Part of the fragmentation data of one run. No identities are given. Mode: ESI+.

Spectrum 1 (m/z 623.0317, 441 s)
{"ions": {"623.031": 100, "558.015": 31, "540.004": 96, "477.985": 37, "475.989": 24, "455.983": 21, "415.967": 13, "413.970": 14, "393.964": 23, "331.944": 10}}

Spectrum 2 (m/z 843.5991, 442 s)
{"ions": {"843.601": 100, "841.584": 13, "840.612": 2, "713.463": 2, "656.491": 3, "655.493": 4, "547.359": 8, "546.347": 2, "545.344": 7, "319.216": 4}}

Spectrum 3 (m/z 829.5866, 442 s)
{"ions": {"829.586": 100, "827.604": 63, "826.594": 8, "657.507": 5, "655.492": 8, "533.344": 8, "531.359": 7, "531.330": 8, "529.349": 5, "319.214": 7}}

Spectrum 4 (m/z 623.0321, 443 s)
{"ions": {"623.032": 94, "558.015": 31, "540.004": 100, "477.986": 42, "475.990": 23, "455.982": 19, "415.966": 14, "413.971": 14, "393.964": 20, "331.945": 12}}

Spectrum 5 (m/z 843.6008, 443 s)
{"ions": {"843.600": 100, "841.585": 9, "840.615": 2, "713.476": 1, "656.499": 2, "655.492": 5, "548.364": 3, "547.363": 7, "545.344": 5, "319.216": 4}}

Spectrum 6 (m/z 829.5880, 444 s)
{"ions": {"829.589": 77, "827.605": 100, "826.591": 19, "825.591": 6, "655.496": 10, "534.347": 4, "533.343": 7, "531.361": 14, "529.345": 8, "319.215": 9}}

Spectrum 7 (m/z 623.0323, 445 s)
{"ions": {"623.032": 100, "558.015": 31, "541.008": 12, "540.003": 98, "477.985": 37, "475.990": 21, "455.983": 18, "415.966": 16, "413.971": 15, "393.964": 22}}

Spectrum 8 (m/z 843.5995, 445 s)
{"ions": {"843.600": 100, "841.583": 14, "840.612": 2, "840.581": 2, "657.501": 2, "655.492": 6, "547.357": 7, "545.346": 8, "319.217": 5, "227.114": 2}}

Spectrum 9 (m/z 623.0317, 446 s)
{"ions": {"623.032": 100, "558.016": 33, "540.005": 93, "477.986": 40, "475.990": 22, "455.984": 22, "415.966": 13, "413.972": 13, "393.965": 21, "331.945": 13}}

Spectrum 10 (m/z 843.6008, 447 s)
{"ions": {"843.600": 100, "841.585": 20, "840.603": 3, "656.496": 3, "655.490": 6, "548.365": 3, "547.357": 9, "546.355": 3, "545.341": 5, "319.213": 5}}

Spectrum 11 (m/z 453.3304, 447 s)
{"ions": {"451.188": 4, "450.387": 7, "409.411": 6, "188.020": 14, "187.017": 100, "135.093": 5, "109.073": 6}}

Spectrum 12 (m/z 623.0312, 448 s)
{"ions": {"623.032": 100, "558.015": 30, "540.004": 90, "477.985": 37, "475.990": 19, "455.984": 18, "415.964": 11, "413.971": 15, "393.964": 21, "331.945": 11}}

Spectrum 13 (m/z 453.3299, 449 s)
{"ions": {"453.330": 15, "451.383": 10, "451.214": 5, "450.388": 15, "422.401": 6, "408.406": 8, "188.020": 14, "187.018": 100, "123.014": 6, "95.058": 4}}

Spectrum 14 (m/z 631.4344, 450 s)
{"ions": {"631.437": 58, "629.476": 100, "433.304": 10, "373.226": 6, "333.229": 7, "332.217": 7, "331.215": 31, "319.214": 7, "317.202": 5, "209.098": 5}}

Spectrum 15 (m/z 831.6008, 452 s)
{"ions": {"831.599": 100, "829.587": 18, "828.601": 5, "827.624": 2, "668.587": 2, "657.511": 7, "650.581": 4, "534.353": 4, "533.342": 12, "321.233": 4}}

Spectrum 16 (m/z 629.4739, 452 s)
{"ions": {"629.474": 100, "627.494": 9, "627.461": 8, "433.301": 4, "373.226": 4, "355.057": 4, "331.216": 15, "319.212": 4, "317.197": 15, "313.264": 4}}

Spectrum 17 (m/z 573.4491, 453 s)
{"ions": {"573.449": 100, "571.466": 15, "571.421": 7, "554.515": 6, "411.358": 5, "318.202": 17, "317.198": 66, "282.267": 8, "195.081": 5, "109.075": 5}}

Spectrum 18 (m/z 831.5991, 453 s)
{"ions": {"831.600": 100, "829.586": 15, "828.598": 5, "658.520": 3, "657.507": 7, "650.570": 2, "534.347": 4, "533.343": 12, "531.321": 2, "335.212": 2}}

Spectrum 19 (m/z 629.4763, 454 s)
{"ions": {"629.476": 100, "627.492": 5, "626.439": 3, "373.226": 6, "372.205": 3, "355.062": 3, "331.213": 3, "318.201": 4, "317.200": 15, "284.999": 3}}

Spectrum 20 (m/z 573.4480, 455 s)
{"ions": {"573.447": 100, "571.506": 4, "571.440": 6, "571.411": 5, "570.563": 3, "412.357": 4, "411.357": 5, "318.201": 12, "317.198": 67, "282.272": 3}}

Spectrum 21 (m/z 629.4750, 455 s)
{"ions": {"629.477": 100, "627.494": 6, "627.440": 5, "626.480": 3, "374.231": 2, "373.225": 10, "372.208": 5, "345.196": 2, "318.199": 4, "317.200": 14}}

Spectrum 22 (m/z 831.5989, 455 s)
{"ions": {"831.599": 100, "829.704": 2, "829.590": 22, "828.610": 7, "657.514": 3, "651.576": 3, "650.575": 3, "534.351": 4, "533.339": 10, "335.209": 4}}

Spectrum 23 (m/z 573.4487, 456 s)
{"ions": {"573.448": 100, "571.457": 6, "570.558": 4, "473.355": 4, "411.356": 4, "319.212": 3, "318.202": 11, "317.198": 50, "179.051": 2}}

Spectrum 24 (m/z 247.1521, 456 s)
{"ions": {"165.093": 11, "148.064": 26, "125.065": 6, "124.061": 100, "107.034": 4, "83.030": 5}}

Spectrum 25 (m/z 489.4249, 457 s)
{"ions": {"489.423": 99, "487.407": 100, "487.360": 11, "487.314": 5, "447.355": 7, "180.157": 6, "121.036": 6, "97.072": 4}}

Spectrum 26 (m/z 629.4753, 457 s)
{"ions": {"629.475": 100, "627.504": 5, "627.438": 6, "373.229": 10, "355.064": 3, "345.195": 3, "319.216": 3, "318.201": 3, "317.198": 19, "313.262": 3}}

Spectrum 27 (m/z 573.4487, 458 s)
{"ions": {"573.449": 100, "571.473": 8, "570.450": 3, "473.353": 4, "412.360": 4, "411.357": 4, "318.203": 23, "317.198": 58, "195.082": 4, "121.078": 3}}

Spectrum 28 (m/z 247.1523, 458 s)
{"ions": {"165.091": 6, "148.064": 24, "125.064": 10, "124.062": 100, "107.032": 8}}

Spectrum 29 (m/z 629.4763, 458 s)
{"ions": {"629.474": 100, "627.501": 8, "627.459": 11, "626.522": 5, "373.235": 5, "372.202": 5, "355.058": 6, "339.183": 4, "318.197": 5, "317.201": 10}}

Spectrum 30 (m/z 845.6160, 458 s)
{"ions": {"845.616": 100, "843.600": 22, "842.616": 6, "547.357": 11, "371.093": 10, "359.020": 8, "356.062": 7, "355.063": 32, "299.050": 11, "284.999": 6}}

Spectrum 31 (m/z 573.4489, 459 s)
{"ions": {"573.448": 100, "571.461": 6, "570.474": 5, "319.214": 8, "318.202": 14, "317.199": 74}}

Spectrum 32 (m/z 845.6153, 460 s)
{"ions": {"845.614": 100, "843.599": 27, "657.506": 6, "547.358": 9, "429.084": 9, "371.092": 8, "359.019": 10, "355.063": 36, "299.049": 8, "223.047": 9}}

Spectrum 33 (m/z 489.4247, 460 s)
{"ions": {"489.424": 87, "487.509": 5, "487.410": 100, "487.354": 13, "486.393": 5, "449.372": 5, "447.352": 5, "180.156": 7, "149.110": 7, "109.072": 6}}

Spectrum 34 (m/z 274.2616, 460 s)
{"ions": {"274.261": 100, "256.250": 18, "254.234": 9, "212.220": 5, "106.058": 10, "88.045": 7}}

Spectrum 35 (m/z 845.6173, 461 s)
{"ions": {"845.617": 100, "843.598": 35, "842.618": 6, "646.469": 4, "643.448": 5, "548.351": 4, "547.360": 13, "359.019": 4, "355.061": 11, "321.226": 4}}

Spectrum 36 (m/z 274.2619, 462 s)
{"ions": {"274.260": 100, "257.255": 5, "256.249": 19, "254.236": 7, "230.232": 5, "106.057": 15, "102.063": 8}}

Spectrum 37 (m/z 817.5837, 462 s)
{"ions": {"817.585": 100, "815.585": 26, "814.587": 12, "718.505": 5, "717.491": 4, "661.456": 4, "629.484": 4, "561.342": 10, "335.208": 5, "184.054": 4}}

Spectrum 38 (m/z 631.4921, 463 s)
{"ions": {"631.491": 95, "629.545": 7, "629.479": 16, "629.373": 100, "628.451": 5, "319.214": 5}}

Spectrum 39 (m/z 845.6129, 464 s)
{"ions": {"845.614": 100, "843.604": 91, "842.627": 15, "842.591": 13, "841.603": 15, "663.610": 12, "662.609": 14, "643.454": 15, "547.347": 11, "355.062": 17}}

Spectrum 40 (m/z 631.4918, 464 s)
{"ions": {"631.491": 100, "629.514": 4, "629.479": 4, "629.373": 79, "375.244": 5, "319.215": 9, "313.263": 6}}

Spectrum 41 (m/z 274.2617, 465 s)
{"ions": {"274.262": 100, "256.249": 12, "254.235": 20, "230.130": 6, "212.220": 5, "106.057": 9, "102.061": 6, "88.045": 10}}

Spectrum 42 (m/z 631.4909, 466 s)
{"ions": {"631.492": 100, "629.476": 4, "629.372": 99, "319.215": 10}}

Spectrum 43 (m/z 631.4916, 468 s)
{"ions": {"631.492": 100, "629.487": 3, "629.374": 58, "474.312": 4, "375.242": 6, "319.214": 11, "313.264": 4}}

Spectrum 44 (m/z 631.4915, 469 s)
{"ions": {"631.492": 100, "629.373": 81, "586.443": 4, "530.375": 7, "475.317": 4, "474.307": 6, "375.245": 7, "319.213": 19, "313.263": 4}}

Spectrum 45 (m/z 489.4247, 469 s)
{"ions": {"489.427": 100, "487.378": 16, "487.312": 5, "486.396": 5, "441.411": 4, "405.216": 4, "163.020": 4}}

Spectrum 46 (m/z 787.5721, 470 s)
{"ions": {"787.574": 100, "785.585": 9, "614.491": 3, "613.479": 7, "532.334": 3, "531.332": 5, "491.333": 6, "320.216": 2, "319.213": 8, "184.054": 3}}

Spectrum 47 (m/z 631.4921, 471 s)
{"ions": {"631.491": 100, "629.481": 5, "629.375": 15, "586.438": 9, "530.374": 13, "475.313": 5, "474.310": 13, "375.243": 11, "320.218": 5, "319.214": 17}}

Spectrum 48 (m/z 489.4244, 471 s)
{"ions": {"489.422": 100, "487.340": 11, "486.396": 6, "191.050": 5, "135.089": 5, "120.056": 7}}

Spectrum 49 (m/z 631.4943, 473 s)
{"ions": {"631.490": 100, "629.479": 13, "587.439": 11, "586.436": 31, "531.379": 16, "530.374": 38, "475.313": 18, "474.310": 61, "375.241": 11, "319.216": 26}}

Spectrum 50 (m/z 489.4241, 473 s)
{"ions": {"489.424": 100, "487.397": 13, "487.364": 13, "487.321": 8, "486.426": 9, "486.379": 5, "475.257": 5, "472.408": 9, "95.055": 4}}

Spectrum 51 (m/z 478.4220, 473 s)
{"ions": {"478.422": 100, "476.403": 10, "460.413": 16, "451.433": 13, "450.432": 27, "448.409": 9, "446.398": 18, "292.288": 12, "240.180": 21, "123.015": 13}}

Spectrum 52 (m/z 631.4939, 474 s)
{"ions": {"631.490": 100, "629.477": 17, "587.438": 16, "586.437": 30, "531.379": 21, "530.374": 45, "475.315": 21, "474.309": 62, "418.240": 17, "319.216": 19}}

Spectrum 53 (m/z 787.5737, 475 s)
{"ions": {"787.574": 100, "785.595": 9, "784.582": 6, "615.489": 3, "614.485": 3, "613.485": 8, "531.328": 6, "491.331": 7, "319.211": 7, "184.057": 3}}

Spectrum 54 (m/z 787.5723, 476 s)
{"ions": {"787.574": 100, "785.590": 19, "784.570": 5, "615.491": 4, "614.485": 3, "613.483": 10, "531.321": 8, "491.330": 4, "319.216": 9, "184.054": 4}}

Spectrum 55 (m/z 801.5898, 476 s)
{"ions": {"801.589": 100, "799.575": 25, "798.546": 3, "614.489": 7, "613.481": 10, "547.357": 4, "546.350": 4, "545.339": 11, "505.352": 5, "319.212": 12}}

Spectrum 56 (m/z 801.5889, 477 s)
{"ions": {"801.589": 100, "799.575": 20, "673.462": 3, "615.498": 4, "613.487": 7, "547.353": 4, "545.349": 10, "505.345": 9, "377.312": 3, "319.215": 10}}

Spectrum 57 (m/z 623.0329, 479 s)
{"ions": {"623.032": 100, "558.014": 31, "541.005": 13, "540.004": 93, "477.986": 37, "475.988": 20, "455.984": 22, "415.966": 15, "413.971": 18, "393.965": 23}}

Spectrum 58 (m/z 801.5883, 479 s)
{"ions": {"801.587": 100, "799.571": 11, "798.588": 3, "613.473": 6, "547.354": 3, "546.356": 3, "545.345": 5, "505.349": 6, "504.367": 2, "319.214": 8}}

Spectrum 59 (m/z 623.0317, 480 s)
{"ions": {"623.031": 100, "558.015": 35, "540.005": 95, "477.986": 38, "475.992": 22, "455.984": 21, "415.967": 14, "413.971": 13, "393.965": 25, "331.944": 12}}

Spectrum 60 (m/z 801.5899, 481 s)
{"ions": {"801.590": 100, "799.590": 7, "798.601": 3, "785.585": 3, "615.496": 4, "613.485": 6, "546.340": 3, "545.346": 4, "505.343": 6, "319.213": 7}}

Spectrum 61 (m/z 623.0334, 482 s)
{"ions": {"623.032": 100, "558.014": 35, "541.006": 12, "540.004": 93, "477.986": 33, "475.993": 21, "455.987": 15, "413.971": 15, "393.963": 16, "331.942": 12}}

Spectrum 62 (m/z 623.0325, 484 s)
{"ions": {"623.032": 100, "620.707": 13, "558.015": 27, "541.008": 11, "540.004": 82, "477.986": 36, "475.990": 22, "455.982": 18, "393.963": 18, "331.945": 11}}

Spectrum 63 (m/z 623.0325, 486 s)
{"ions": {"623.031": 100, "558.014": 32, "540.005": 93, "477.986": 34, "475.992": 22, "455.982": 17, "415.966": 13, "413.971": 10, "393.964": 19, "331.945": 10}}

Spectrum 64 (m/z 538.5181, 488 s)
{"ions": {"536.610": 10, "311.282": 12, "284.285": 8, "283.251": 6, "256.249": 11, "226.201": 16, "209.193": 15, "208.189": 100, "196.188": 10, "180.155": 15}}

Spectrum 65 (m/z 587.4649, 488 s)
{"ions": {"587.465": 94, "585.455": 21, "585.286": 4, "584.465": 7, "332.220": 22, "331.214": 100, "283.248": 5}}

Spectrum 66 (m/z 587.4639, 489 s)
{"ions": {"587.465": 100, "585.512": 10, "585.448": 24, "585.380": 3, "584.509": 4, "332.218": 13, "331.216": 61, "283.248": 3, "156.117": 4, "123.019": 4}}

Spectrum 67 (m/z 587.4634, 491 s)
{"ions": {"587.463": 100, "585.519": 4, "585.449": 16, "584.490": 3, "558.013": 4, "333.223": 6, "332.218": 15, "331.215": 73}}

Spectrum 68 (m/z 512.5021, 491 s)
{"ions": {"512.503": 91, "510.423": 10, "492.509": 8, "284.254": 17, "283.252": 78, "274.263": 14, "257.254": 16, "256.250": 100, "228.214": 11, "123.017": 8}}

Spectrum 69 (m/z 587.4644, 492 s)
{"ions": {"587.465": 100, "585.444": 8, "558.011": 2, "332.218": 12, "331.216": 61, "209.098": 3}}

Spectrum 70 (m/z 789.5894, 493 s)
{"ions": {"789.591": 100, "787.592": 28, "786.592": 13, "720.601": 3, "616.500": 8, "615.495": 7, "534.353": 4, "533.347": 7, "491.326": 5, "124.063": 5}}

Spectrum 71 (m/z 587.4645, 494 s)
{"ions": {"587.464": 100, "585.451": 5, "333.225": 4, "332.219": 14, "331.215": 72, "209.098": 5}}

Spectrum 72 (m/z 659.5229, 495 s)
{"ions": {"659.524": 100, "657.587": 4, "657.533": 7, "607.392": 10, "552.331": 6, "551.329": 28, "495.263": 38, "439.202": 12, "383.132": 6, "319.211": 10}}

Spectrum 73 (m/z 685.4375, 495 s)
{"ions": {"685.438": 100}}

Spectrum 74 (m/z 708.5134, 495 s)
{"ions": {"664.459": 32, "663.454": 66, "609.396": 9, "608.393": 38, "607.391": 93, "552.332": 34, "551.326": 100, "496.266": 25, "495.264": 83, "439.200": 17}}

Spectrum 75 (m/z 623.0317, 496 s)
{"ions": {"623.033": 91, "620.707": 12, "558.017": 30, "540.004": 100, "477.985": 29, "475.990": 22, "455.985": 20, "415.964": 12, "413.972": 14, "393.965": 17}}

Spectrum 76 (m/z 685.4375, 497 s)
{"ions": {"685.438": 100}}

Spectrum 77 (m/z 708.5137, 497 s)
{"ions": {"664.458": 40, "663.455": 74, "608.394": 44, "607.391": 99, "553.334": 8, "552.330": 36, "551.327": 100, "496.267": 28, "495.264": 93, "439.198": 16}}

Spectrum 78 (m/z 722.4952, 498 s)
{"ions": {"686.441": 30, "685.437": 100, "664.458": 4, "663.455": 8, "608.393": 7, "607.391": 15, "552.331": 6, "551.327": 15, "496.266": 4, "495.264": 14}}

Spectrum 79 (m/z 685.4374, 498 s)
{"ions": {"685.437": 100}}

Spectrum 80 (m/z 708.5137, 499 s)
{"ions": {"664.458": 36, "663.455": 69, "609.399": 10, "608.395": 37, "607.391": 100, "552.330": 38, "551.327": 98, "496.266": 29, "495.263": 93, "439.198": 19}}

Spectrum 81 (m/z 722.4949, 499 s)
{"ions": {"686.441": 30, "685.438": 100, "664.458": 5, "663.455": 9, "608.394": 6, "607.391": 15, "552.331": 7, "551.327": 15, "496.267": 5, "495.263": 15}}

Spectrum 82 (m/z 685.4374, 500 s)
{"ions": {"685.437": 100}}

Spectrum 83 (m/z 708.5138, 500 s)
{"ions": {"665.460": 9, "664.458": 37, "663.454": 72, "608.394": 39, "607.391": 100, "552.330": 37, "551.327": 96, "496.266": 27, "495.263": 86, "439.198": 16}}

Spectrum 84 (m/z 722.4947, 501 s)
{"ions": {"686.440": 31, "685.437": 100, "664.456": 4, "663.454": 9, "608.394": 6, "607.391": 14, "552.330": 6, "551.327": 17, "496.266": 6, "495.263": 18}}

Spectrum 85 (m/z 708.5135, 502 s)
{"ions": {"665.461": 9, "664.458": 34, "663.454": 71, "608.395": 44, "607.391": 97, "552.331": 41, "551.327": 100, "496.266": 29, "495.263": 90, "439.198": 19}}

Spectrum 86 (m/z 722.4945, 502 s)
{"ions": {"686.440": 32, "685.437": 100, "664.458": 5, "663.454": 10, "608.394": 7, "607.390": 16, "552.330": 6, "551.327": 18, "496.267": 5, "495.263": 17}}

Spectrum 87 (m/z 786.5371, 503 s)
{"ions": {"664.457": 11, "663.454": 24, "608.393": 15, "607.390": 30, "552.332": 12, "551.327": 33, "496.266": 7, "495.261": 24, "125.062": 11, "124.061": 100}}

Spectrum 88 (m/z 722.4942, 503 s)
{"ions": {"686.441": 32, "685.437": 100, "664.459": 5, "663.455": 11, "608.394": 7, "607.391": 17, "552.331": 8, "551.327": 20, "496.266": 7, "495.263": 22}}

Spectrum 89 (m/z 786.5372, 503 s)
{"ions": {"664.456": 11, "663.456": 22, "608.393": 15, "607.391": 29, "552.333": 10, "551.328": 31, "496.268": 8, "495.262": 22, "125.062": 10, "124.062": 100}}

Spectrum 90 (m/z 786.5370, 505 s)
{"ions": {"664.458": 9, "663.455": 22, "608.394": 12, "607.390": 28, "552.333": 11, "551.328": 33, "496.267": 9, "495.262": 23, "125.062": 9, "124.061": 100}}

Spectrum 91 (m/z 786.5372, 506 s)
{"ions": {"664.459": 11, "663.455": 23, "608.394": 14, "607.390": 31, "552.330": 12, "551.328": 32, "496.267": 7, "495.264": 25, "125.062": 9, "124.061": 100}}

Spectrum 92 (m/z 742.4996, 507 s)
{"ions": {"686.443": 29, "685.438": 100, "663.458": 16, "608.395": 11, "607.389": 23, "552.332": 10, "551.327": 38, "495.260": 26, "83.029": 36, "80.019": 36}}

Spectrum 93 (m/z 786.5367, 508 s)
{"ions": {"664.457": 11, "663.454": 20, "608.394": 13, "607.391": 30, "552.331": 12, "551.326": 30, "496.268": 9, "495.264": 26, "125.063": 8, "124.062": 100}}

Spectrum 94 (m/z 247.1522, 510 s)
{"ions": {"165.094": 20, "148.064": 37, "125.068": 7, "124.061": 100, "107.032": 14}}

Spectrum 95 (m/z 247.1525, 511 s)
{"ions": {"165.090": 5, "148.064": 14, "125.065": 8, "124.062": 100, "107.033": 12, "83.030": 9}}

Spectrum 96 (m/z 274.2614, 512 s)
{"ions": {"274.261": 100, "272.243": 7, "256.249": 22, "254.233": 11, "230.234": 6, "212.223": 7, "106.058": 10, "88.045": 5}}

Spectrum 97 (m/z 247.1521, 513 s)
{"ions": {"165.091": 9, "148.064": 23, "125.065": 6, "124.061": 100, "107.033": 11, "83.029": 4}}

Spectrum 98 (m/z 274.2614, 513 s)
{"ions": {"274.260": 100, "256.249": 17, "230.123": 7, "212.222": 15, "106.060": 13, "102.063": 5, "88.047": 9}}

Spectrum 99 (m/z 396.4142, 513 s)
{"ions": {"396.414": 100, "394.336": 12, "394.211": 5, "338.373": 12, "163.052": 5, "109.077": 5}}

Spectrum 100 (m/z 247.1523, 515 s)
{"ions": {"165.091": 10, "148.063": 32, "125.066": 5, "124.061": 100, "107.032": 7, "83.029": 6}}

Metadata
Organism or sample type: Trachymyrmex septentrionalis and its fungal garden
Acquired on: impact HD
Latitude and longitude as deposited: 34.59 N, 78.45 W
Extract: dichloromethane:methanol 2:1
Material: fungus garden
Project: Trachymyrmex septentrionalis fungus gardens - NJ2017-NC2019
